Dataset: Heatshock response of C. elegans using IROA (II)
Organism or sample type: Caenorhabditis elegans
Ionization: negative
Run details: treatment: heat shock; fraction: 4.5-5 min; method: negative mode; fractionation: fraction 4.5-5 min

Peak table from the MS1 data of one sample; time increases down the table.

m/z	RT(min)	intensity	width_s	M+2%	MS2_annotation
337.154	4.34	1.8e6	4	-
339.160	4.34	1.7e6	4	-
203.092	4.34	1.6e6	6	-
336.151	4.34	1.2e6	4	-
335.147	4.34	7.2e5	4	-
299.076	4.36	2.4e6	5	-
300.080	4.36	1.7e6	4	-
311.116	4.36	1.2e6	4	-
312.120	4.36	1.1e6	4	-
310.113	4.36	6.9e5	4	-
341.063	4.40	7.3e6	5	-
352.100	4.40	6.3e6	5	-
351.097	4.40	5.8e6	5	-
342.066	4.40	4.3e6	5	7
350.093	4.40	3.3e6	6	-
349.090	4.40	1.9e6	5	-
348.087	4.40	8.8e5	3	-
173.081	4.42	1.8e7	5	-
161.081	4.42	4.4e6	5	-	C7H13O4-
178.113	4.42	2.0e6	5	-
177.106	4.42	1.8e6	5	-
176.100	4.42	1.6e6	5	-
241.069	4.42	1.1e6	5	-
174.085	4.42	9.5e5	5	-
341.172	4.44	1.8e6	4	-
340.168	4.44	1.7e6	4	-
330.136	4.44	1.5e6	4	-
342.176	4.44	1.0e6	4	-
331.139	4.44	7.9e5	4	-
336.142	4.46	1.1e7	5	-
325.105	4.46	9.2e6	5	-
335.138	4.46	9.0e6	5	-
337.145	4.46	7.9e6	5	-
334.135	4.46	6.1e6	5	-
326.108	4.46	5.8e6	3	-
217.107	4.46	4.3e6	5	-	C10H17O5-
187.061	4.46	3.5e6	6	-	C8H11O5-
333.132	4.46	3.1e6	3	-
332.128	4.46	1.4e6	3	-
329.130	4.46	1.0e6	5	-
